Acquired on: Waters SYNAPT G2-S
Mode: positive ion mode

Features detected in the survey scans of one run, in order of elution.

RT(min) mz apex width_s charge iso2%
2.77 371.103 1.2e2 18 - -
2.77 130.032 1.2e2 9 - -
2.77 176.949 1.0e2 19 - -
2.77 212.946 1.0e2 5 - -
2.77 114.948 9.5e1 15 - -
2.79 272.882 1.6e2 10 - -
2.79 276.905 1.2e2 6 - -
2.79 240.887 1.0e2 16 - -
2.79 152.930 8.0e1 9 - -
2.80 180.974 2.4e2 21 - -
2.80 157.084 1.4e2 21 - -
2.80 318.867 1.2e2 35 - -
2.80 270.913 1.0e2 7 - -
2.80 213.935 9.8e1 9 - -
2.80 258.151 9.7e1 8 - -
2.80 230.868 9.0e1 22 - -
2.83 194.955 2.6e2 9 - -
2.83 116.932 2.1e2 6 - -
2.83 182.961 2.1e2 24 - -
2.83 267.129 1.4e2 19 - -
2.83 230.954 1.2e2 9 - -
2.83 207.985 1.2e2 17 - -
2.83 139.963 1.2e2 25 - -
2.83 200.971 1.1e2 19 - -
2.83 154.983 1.1e2 50 - -
2.83 195.914 1.0e2 9 - -
2.83 273.877 1.0e2 5 - -
2.83 218.940 9.9e1 21 - -
2.83 258.883 9.6e1 8 - -
2.83 193.906 9.5e1 14 - -
2.83 216.921 9.4e1 7 - -
2.85 140.966 2.0e2 18 - -
2.85 212.919 1.7e2 11 - -
2.85 264.909 1.5e2 12 - -
2.85 266.889 1.0e2 16 - -
2.85 194.936 8.7e1 18 - -
2.87 299.061 2.2e2 25 - -
2.87 114.968 1.6e2 9 - -
2.87 212.935 1.2e2 7 - -
2.87 258.888 1.2e2 10 - -
2.87 161.131 9.8e1 11 - -
2.87 121.007 8.4e1 11 - -
2.88 190.985 1.3e2 42 - -
2.88 257.879 1.3e2 11 - -
2.88 211.938 1.2e2 39 - -
2.88 111.968 1.1e2 79 - -
2.88 192.982 1.0e2 27 - -
2.90 192.940 2.6e2 34 - -
2.90 197.920 2.3e2 6 - -
2.90 198.917 1.6e2 16 - -
2.90 198.922 1.4e2 10 - -
2.90 248.940 1.2e2 4 - -
2.90 262.083 1.1e2 13 - -
2.90 274.895 1.1e2 16 - -
2.90 259.870 9.8e1 10 - -
2.90 217.940 8.8e1 7 - -
2.92 200.980 2.8e2 87 - -
2.92 130.982 2.2e2 13 - -
2.92 203.051 1.3e2 19 - -
2.92 209.980 1.2e2 21 - -
2.92 278.904 1.1e2 11 - -
2.92 186.892 9.2e1 9 - -
2.92 232.956 8.6e1 9 - -
2.92 236.879 8.2e1 15 - -
2.93 136.931 3.4e2 81 - -
2.93 176.980 1.5e2 20 - -
2.93 208.921 7.9e1 11 - -
2.95 296.843 1.6e2 18 - -
2.95 278.831 1.5e2 10 - -
2.95 272.930 1.4e2 43 - -
2.95 220.905 1.4e2 58 - -
2.95 144.997 1.3e2 56 - -
2.95 130.966 1.2e2 9 - -
2.95 139.051 9.5e1 10 - -
2.98 203.004 1.8e2 21 - -
2.98 119.088 1.3e2 31 - -
2.98 293.108 1.2e2 20 - -
2.98 178.921 1.1e2 7 - -
2.98 258.883 9.0e1 7 - -
3.00 200.952 1.5e2 41 - -
3.00 272.872 1.2e2 12 - -
3.00 192.911 1.2e2 24 - -
3.00 208.911 1.1e2 11 - -
3.00 232.908 1.1e2 29 - -
3.00 273.882 1.0e2 13 - -
3.00 216.927 9.2e1 19 - -
3.00 130.984 9.1e1 12 - -
3.00 414.270 8.4e1 24 - -
3.00 302.818 8.1e1 11 - -
3.01 154.942 1.9e2 22 - -
3.01 190.964 1.5e2 13 - -
3.01 256.896 1.4e2 10 - -
3.01 194.925 1.4e2 15 - -
3.01 276.906 1.4e2 9 - -
3.01 184.934 1.4e2 11 - -
3.01 131.930 1.3e2 24 - -
3.01 218.866 1.3e2 9 - -
3.01 298.880 1.2e2 13 - -
3.01 104.963 1.2e2 23 - -
3.01 174.933 1.1e2 37 - -
3.01 186.899 9.3e1 11 - -
3.01 226.892 8.4e1 12 - -
3.03 141.071 1.2e2 50 - -
3.03 134.920 1.2e2 15 - -
3.03 212.945 1.1e2 13 - -
3.03 264.873 1.1e2 36 - -
3.05 172.986 1.8e2 33 - -
3.05 216.940 1.6e2 23 - -
3.05 177.913 1.4e2 29 - -
3.05 194.941 1.4e2 20 - -
3.05 116.966 1.2e2 14 - -
3.05 169.925 9.8e1 20 - -
3.05 168.954 9.5e1 44 - -
3.05 245.867 9.5e1 7 - -
3.05 185.115 9.3e1 10 - -
3.05 238.943 8.8e1 19 - -
3.06 285.278 2.6e2 34 - -
3.06 282.052 1.3e2 31 - -
3.06 284.848 1.1e2 9 - -
3.06 180.928 9.4e1 11 - -
3.06 102.948 8.9e1 17 - -
3.06 134.974 8.5e1 18 - -
3.08 195.923 2.3e2 67 - -
3.08 254.868 1.7e2 75 - -
3.08 176.985 1.6e2 10 - -
3.08 309.204 1.1e2 19 - -
3.08 135.943 1.0e2 19 - -
3.08 152.914 1.0e2 9 - -
3.08 159.012 9.9e1 6 - -
3.08 171.014 8.5e1 21 - -
3.10 189.988 1.9e2 11 - -
3.10 196.133 1.8e2 14 - -
3.10 210.952 1.1e2 32 - -
3.10 250.961 1.1e2 55 - -
3.10 146.960 9.6e1 19 - -
3.10 176.969 8.7e1 13 - -
3.13 191.917 2.2e2 11 - -
3.13 365.105 1.4e2 36 - -
3.13 198.917 1.3e2 11 - -
3.13 211.918 1.1e2 16 - -
3.13 208.953 9.7e1 15 - -
3.13 180.908 8.9e1 7 - -
3.13 141.002 8.0e1 10 - -
3.14 284.892 1.7e2 25 - -
3.14 264.911 1.4e2 9 - -
3.14 198.910 1.4e2 28 - -
3.14 120.011 1.4e2 20 - -
3.14 262.861 1.3e2 27 - -
3.14 172.152 1.2e2 36 - -
3.14 215.931 1.0e2 11 - -
3.14 224.962 9.5e1 17 - -
3.16 161.133 1.6e2 12 - -
3.16 355.072 1.3e2 20 - -
3.16 176.948 1.3e2 8 - -
3.16 371.099 1.1e2 16 - -
3.16 213.886 1.0e2 18 - -
3.16 182.980 9.9e1 6 - -
3.16 132.903 8.6e1 7 - -
3.18 264.869 1.9e2 10 - -
3.18 184.930 1.9e2 15 - -
3.18 119.085 1.4e2 17 - -
3.18 114.948 1.0e2 15 - -
3.18 166.945 9.9e1 30 - -
3.18 256.899 9.8e1 7 - -
3.18 276.913 9.7e1 9 - -
3.18 114.091 8.4e1 15 - -
3.19 167.929 1.6e2 8 - -
3.19 197.922 1.3e2 13 - -
3.19 195.911 1.2e2 8 - -
3.19 278.832 1.1e2 9 - -
3.19 189.942 9.9e1 8 - -
3.21 190.943 1.8e2 26 - -
3.21 220.936 1.2e2 9 - -
3.21 133.978 1.2e2 9 - -
3.21 192.924 1.0e2 22 - -
3.21 230.932 1.0e2 9 - -
3.21 248.954 9.9e1 14 - -
3.21 318.052 8.3e1 21 - -
3.23 190.996 1.9e2 18 - -
3.23 266.880 9.7e1 10 - -
3.23 169.922 8.1e1 8 - -
3.24 192.978 1.2e2 13 - -
3.24 256.887 1.1e2 16 - -
3.27 140.966 2.1e2 11 - -
3.27 198.920 1.7e2 17 - -
3.27 236.877 1.1e2 8 - -
3.27 172.993 1.1e2 10 - -
3.27 104.964 1.0e2 10 - -
3.27 264.901 9.4e1 11 - -
3.27 130.008 8.2e1 11 - -
3.27 148.963 8.0e1 11 - -
3.29 216.941 1.5e2 18 - -
3.29 170.925 1.3e2 12 - -
3.29 136.922 1.1e2 20 - -
3.29 203.019 1.0e2 7 - -
3.29 232.889 9.6e1 18 - -
3.29 122.973 9.2e1 12 - -
3.31 244.935 2.0e2 20 - -
3.31 274.881 1.4e2 14 - -
3.31 211.940 1.4e2 43 - -
3.31 142.965 8.9e1 18 - -
3.31 208.882 8.5e1 14 - -
3.32 176.987 1.6e2 11 - -
3.32 117.946 1.1e2 22 - -
3.32 258.895 1.1e2 9 - -
3.32 290.889 1.0e2 28 - -
3.32 230.929 9.6e1 4 - -
3.32 309.203 9.2e1 20 - -
3.34 158.976 1.7e2 9 - -
3.34 111.023 1.4e2 35 - -
3.36 223.063 1.9e2 11 - -
3.36 200.974 1.5e2 18 - -
3.36 195.913 1.3e2 22 - -
3.36 258.903 1.3e2 10 - -
3.36 252.144 1.2e2 24 - -
3.36 114.967 1.1e2 52 - -
3.36 212.936 1.0e2 28 - -
3.36 162.969 1.0e2 13 - -
3.36 185.893 8.6e1 11 - -
3.36 300.876 8.4e1 15 - -
3.37 183.094 1.8e2 16 - -
3.37 203.016 1.6e2 16 - -
3.37 194.925 1.5e2 16 - -
3.37 186.922 1.5e2 33 - -
3.37 250.917 1.2e2 14 - -
3.37 131.085 8.8e1 7 - -
3.39 194.908 1.6e2 31 - -
3.39 228.945 1.1e2 14 - -
3.39 154.983 1.0e2 51 - -
3.39 240.889 9.9e1 43 - -
3.39 268.921 9.4e1 22 - -
3.39 278.837 8.8e1 9 - -
3.39 210.953 8.6e1 20 - -
3.42 218.867 2.0e2 41 - -
3.42 273.882 1.3e2 19 - -
3.42 190.964 1.1e2 17 - -
3.42 146.961 8.8e1 13 - -
3.44 248.900 1.8e2 52 - -
3.44 280.874 1.6e2 18 - -
3.44 185.006 1.4e2 42 - -
3.44 272.931 1.3e2 10 - -
3.44 282.221 1.3e2 66 - -
3.44 174.951 1.2e2 76 - -
3.44 235.168 1.1e2 12 - -
3.44 220.933 1.1e2 23 - -
3.44 220.177 9.5e1 12 - -
3.45 272.879 2.8e2 11 - -
3.45 150.969 1.4e2 69 - -
3.45 136.989 1.3e2 14 - -
3.45 121.065 1.2e2 8 - -
3.45 258.888 1.2e2 6 - -
3.45 213.923 1.2e2 11 - -
3.45 116.964 1.1e2 44 - -
3.45 160.976 8.4e1 8 - -
3.47 130.159 3.5e2 12 - -
3.47 213.888 1.6e2 11 - -
3.47 230.954 1.5e2 5 - -
3.47 119.087 1.4e2 16 - -
3.47 182.980 1.1e2 11 - -
3.47 230.931 1.1e2 7 - -
3.47 178.920 1.0e2 16 - -
3.47 198.924 9.1e1 12 - -
3.47 185.912 9.0e1 7 - -
3.49 192.941 2.0e2 26 - -
3.49 130.981 1.4e2 38 - -
3.49 391.284 1.4e2 88 - -
3.49 286.894 1.3e2 13 - -
3.49 114.948 8.9e1 18 - -
3.49 212.950 8.5e1 8 - -
3.49 215.931 8.3e1 17 - -
3.49 188.950 8.1e1 7 - -
3.49 318.052 7.9e1 29 - -
3.50 157.084 1.4e2 51 - -
3.50 135.943 1.2e2 28 - -
3.50 262.865 1.1e2 7 - -
3.50 236.949 9.9e1 15 - -
3.50 130.007 9.6e1 15 - -
3.50 198.931 8.5e1 13 - -
3.52 264.914 1.5e2 14 - -
3.52 229.891 1.0e2 23 - -
3.52 240.889 9.9e1 43 - -
3.52 226.924 9.7e1 32 - -
3.52 194.923 9.7e1 13 - -
3.52 205.932 9.3e1 16 - -
3.52 182.913 8.4e1 23 - -
3.54 177.955 1.4e2 6 - -
3.54 164.969 1.1e2 50 - -
3.54 153.955 8.4e1 7 - -
3.54 102.970 8.0e1 19 - -
3.57 256.887 1.2e2 13 - -
3.58 280.871 2.3e2 45 - -
3.58 246.902 2.0e2 57 - -
3.58 198.918 1.8e2 35 - -
3.58 198.910 1.8e2 10 - -
3.58 184.960 1.4e2 9 - -
3.58 318.867 1.3e2 24 - -
3.58 365.102 1.1e2 21 - -
3.58 176.987 1.0e2 7 - -
3.58 104.963 9.4e1 9 - -
3.58 298.879 9.1e1 9 - -
3.58 241.884 9.0e1 9 - -
3.60 208.955 1.3e2 28 - -
3.60 172.153 1.1e2 6 - -
3.60 159.013 1.0e2 14 - -
3.60 194.938 9.5e1 4 - -
3.60 252.145 9.3e1 10 - -
3.62 206.918 2.0e2 9 - -
3.62 175.971 1.4e2 19 - -
3.62 203.015 1.3e2 11 - -
3.62 270.918 1.2e2 59 - -
3.62 178.948 1.2e2 40 - -
3.62 209.981 1.1e2 33 - -
3.62 204.946 1.1e2 29 - -
3.62 258.952 1.0e2 28 - -
3.62 236.905 9.2e1 10 - -
3.62 176.915 9.0e1 13 - -
3.63 264.869 9.4e1 6 - -
3.63 282.053 9.2e1 7 - -
3.65 282.220 1.2e2 17 - -
3.65 122.971 1.2e2 16 - -
3.65 175.953 1.1e2 18 - -
3.65 164.917 1.1e2 12 - -
3.65 246.933 1.0e2 12 - -
3.67 278.833 1.2e2 42 - -
3.67 172.991 1.2e2 15 - -
3.67 172.862 1.2e2 40 - -
3.68 193.131 2.2e2 18 - -
3.68 254.892 1.3e2 7 - -
3.68 218.939 1.2e2 15 - -
3.68 176.982 1.1e2 28 - -
3.68 202.940 8.4e1 13 - -
3.68 152.914 8.4e1 9 - -
3.71 200.973 2.2e2 18 - -
3.71 133.979 2.2e2 10 - -
3.71 195.000 1.3e2 10 - -
3.71 120.023 1.2e2 36 - -
3.71 160.975 1.1e2 19 - -
3.71 153.954 9.2e1 13 - -
3.71 127.979 8.3e1 8 - -
3.71 128.950 8.1e1 8 - -
3.73 212.919 1.9e2 24 - -
3.73 200.949 1.7e2 44 - -
3.73 274.897 1.4e2 13 - -
3.73 162.969 1.3e2 9 - -
3.73 192.911 1.2e2 21 - -
3.75 161.133 1.7e2 29 - -
3.75 134.974 1.6e2 9 - -
3.75 192.946 1.4e2 12 - -
3.75 119.085 1.2e2 18 - -
3.75 256.895 1.0e2 7 - -
3.75 166.946 8.2e1 8 - -
3.76 278.908 1.3e2 16 - -
3.76 192.921 1.1e2 13 - -
3.76 133.924 8.7e1 14 - -
3.76 112.052 8.6e1 13 - -
3.78 195.922 2.6e2 10 - -
3.78 230.932 1.2e2 13 - -
3.78 130.008 1.2e2 37 - -
3.78 224.915 1.2e2 10 - -
3.78 218.936 1.2e2 11 - -
3.78 300.873 1.0e2 34 - -
3.80 108.958 1.1e2 26 - -
3.80 212.939 1.1e2 11 - -
3.80 318.874 1.0e2 7 - -
3.80 187.000 9.9e1 13 - -
3.80 213.160 9.0e1 13 - -
3.80 172.944 9.0e1 12 - -
3.80 258.899 8.3e1 14 - -
3.81 118.943 2.0e2 15 - -
3.81 203.053 1.5e2 68 - -
3.81 169.926 1.4e2 9 - -
3.81 309.203 1.2e2 31 - -
3.81 220.905 1.0e2 36 - -
3.81 264.897 9.4e1 19 - -
3.81 141.072 9.2e1 16 - -
3.81 201.863 9.1e1 10 - -
3.81 184.940 7.9e1 9 - -
3.83 264.874 1.5e2 10 - -
3.83 179.910 1.2e2 57 - -
3.83 139.961 1.1e2 10 - -
3.83 160.916 9.8e1 36 - -
3.83 104.963 9.6e1 6 - -
3.83 256.886 9.5e1 10 - -
3.83 182.981 9.4e1 18 - -
3.83 155.154 8.1e1 14 - -
3.86 273.883 1.1e2 11 - -
3.86 140.980 1.0e2 9 - -
3.86 391.283 1.0e2 15 - -
3.86 258.883 1.0e2 9 - -
3.86 164.930 8.8e1 14 - -
3.86 122.975 8.6e1 9 - -
3.88 200.980 2.5e2 37 - -
3.88 183.095 1.8e2 54 - -
3.88 118.968 1.4e2 39 - -
3.89 296.844 1.3e2 43 - -
3.89 172.953 1.2e2 30 - -
3.89 194.910 1.1e2 7 - -
3.89 114.090 1.1e2 16 - -
3.89 194.940 1.0e2 15 - -
3.89 205.932 8.3e1 17 - -
